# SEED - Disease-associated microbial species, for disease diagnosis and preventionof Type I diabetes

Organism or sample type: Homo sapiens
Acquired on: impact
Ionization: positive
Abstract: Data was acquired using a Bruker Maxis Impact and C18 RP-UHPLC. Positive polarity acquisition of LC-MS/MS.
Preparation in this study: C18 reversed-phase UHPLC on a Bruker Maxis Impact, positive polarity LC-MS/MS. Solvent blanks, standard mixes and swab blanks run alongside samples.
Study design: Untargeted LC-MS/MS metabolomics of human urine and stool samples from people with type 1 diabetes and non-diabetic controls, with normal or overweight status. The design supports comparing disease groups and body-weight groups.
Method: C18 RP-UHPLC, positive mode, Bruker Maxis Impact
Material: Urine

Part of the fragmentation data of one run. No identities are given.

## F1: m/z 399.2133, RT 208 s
211.095	24
245.073	39
247.099	20
251.081	21
263.082	32
383.169	31
396.204	66
396.707	100
397.217	39
399.213	95

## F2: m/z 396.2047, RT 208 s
211.096	100
229.094	43
245.072	24
247.104	44
263.082	22
271.122	40
272.129	19
374.191	16
375.195	16
396.205	89

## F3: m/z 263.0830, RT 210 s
115.054	28
117.071	48
145.065	100
155.063	39
156.058	34
173.062	68
190.064	99
217.087	49
227.062	25
245.069	36

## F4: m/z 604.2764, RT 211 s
227.061	9
245.072	29
246.076	3
263.083	58
264.086	6
281.093	4
415.168	100
416.171	19
417.172	4
433.178	5

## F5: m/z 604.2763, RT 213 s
181.052	31
263.083	58
291.123	63
307.154	100
321.167	24
337.108	55
365.140	30
395.206	56
415.168	42
441.157	40

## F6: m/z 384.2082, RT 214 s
89.060	13
107.050	8
133.087	13
177.114	8
251.082	9
258.136	7
381.200	9
381.701	21
382.202	10
384.209	100

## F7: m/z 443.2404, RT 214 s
305.160	8
349.183	10
393.213	11
405.212	8
418.217	11
437.239	9
440.232	64
440.733	45
441.237	18
443.240	100

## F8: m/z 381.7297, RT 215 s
89.060	82
107.049	84
133.087	100
207.056	56
233.072	54
251.083	75
258.139	61
277.098	68
359.186	66
379.212	54

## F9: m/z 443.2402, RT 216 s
89.061	12
107.049	16
268.099	14
305.160	11
349.184	11
437.240	16
440.233	67
440.734	34
441.245	25
443.241	100

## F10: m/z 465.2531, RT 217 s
305.160	6
349.186	9
393.213	9
437.239	10
440.230	7
449.239	7
462.245	59
462.746	35
463.246	15
465.253	100

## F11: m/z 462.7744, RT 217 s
89.060	82
133.086	100
177.113	46
305.161	46
349.188	77
393.213	78
405.211	58
437.241	66
440.230	61
449.241	56

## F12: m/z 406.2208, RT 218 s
89.061	10
133.086	11
177.114	6
207.056	4
251.082	8
277.097	5
403.214	17
403.714	19
404.216	8
406.221	100

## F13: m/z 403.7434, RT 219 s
89.061	93
105.034	100
133.088	77
149.061	65
177.115	80
215.022	72
233.080	91
251.081	72
277.097	53
285.066	62

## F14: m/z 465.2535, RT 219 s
89.059	37
107.050	59
133.086	39
257.078	37
258.084	48
267.091	69
462.246	47
462.749	38
463.240	30
465.254	100

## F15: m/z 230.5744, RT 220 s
77.039	9
95.050	10
105.035	100
106.038	10
149.061	36
160.993	20
179.004	45
197.015	69
215.025	100
216.029	10

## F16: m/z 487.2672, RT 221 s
181.052	20
233.081	18
251.093	22
393.211	8
437.240	7
484.258	57
484.760	32
485.263	14
485.306	8
487.267	100

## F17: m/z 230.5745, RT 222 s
77.040	7
95.050	10
105.035	93
106.039	9
149.061	33
160.993	16
179.004	37
197.015	66
215.025	100
216.028	10

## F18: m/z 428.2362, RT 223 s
89.061	20
105.034	39
133.087	18
215.023	18
232.075	29
233.079	28
425.229	41
425.730	22
426.233	19
428.235	100

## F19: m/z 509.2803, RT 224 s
89.060	6
181.052	8
233.080	5
393.215	5
437.239	6
481.266	5
506.272	38
506.773	23
507.275	13
509.281	100

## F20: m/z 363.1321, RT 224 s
105.034	83
163.076	41
181.044	42
186.064	49
195.068	67
197.013	52
215.026	50
285.071	50
349.203	100
361.170	81

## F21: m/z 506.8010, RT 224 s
89.060	100
133.086	82
285.069	57
313.063	51
393.212	53
437.240	76
481.267	65
493.265	55
505.275	67
505.295	70

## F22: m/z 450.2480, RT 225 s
89.061	10
133.087	11
144.078	6
177.113	8
180.104	7
251.085	7
447.241	27
447.741	18
448.243	7
450.249	100

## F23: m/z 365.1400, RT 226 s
151.041	24
247.089	19
249.148	18
251.127	89
301.099	21
319.080	29
347.076	20
349.202	100
363.183	69
365.143	89

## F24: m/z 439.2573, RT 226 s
89.061	11
229.077	7
233.081	40
247.088	10
283.091	7
285.121	11
301.099	37
319.109	14
436.244	13
437.254	100

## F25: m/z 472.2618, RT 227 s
89.060	8
133.088	8
144.078	4
177.114	7
301.098	4
345.181	7
469.253	23
469.755	14
470.258	7
472.262	100

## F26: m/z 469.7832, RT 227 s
89.060	23
133.087	37
177.113	16
285.162	16
301.100	9
343.171	20
344.176	100
345.180	27
467.267	39
468.259	25

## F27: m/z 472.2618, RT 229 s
133.087	10
233.078	13
261.110	11
344.175	14
345.180	21
447.099	26
469.261	22
469.753	16
470.281	15
472.261	100

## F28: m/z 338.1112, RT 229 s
130.067	19
170.082	23
221.080	51
222.084	18
258.135	32
318.212	18
321.222	22
335.189	33
336.188	100
338.115	43

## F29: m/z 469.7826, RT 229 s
110.072	20
156.079	36
285.161	13
343.168	18
344.176	100
345.180	25
447.098	17
467.180	8
467.265	34
468.264	20

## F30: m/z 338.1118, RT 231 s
197.016	13
221.079	19
237.164	12
257.135	14
258.132	16
293.224	15
318.211	16
335.187	44
336.188	100
338.115	40
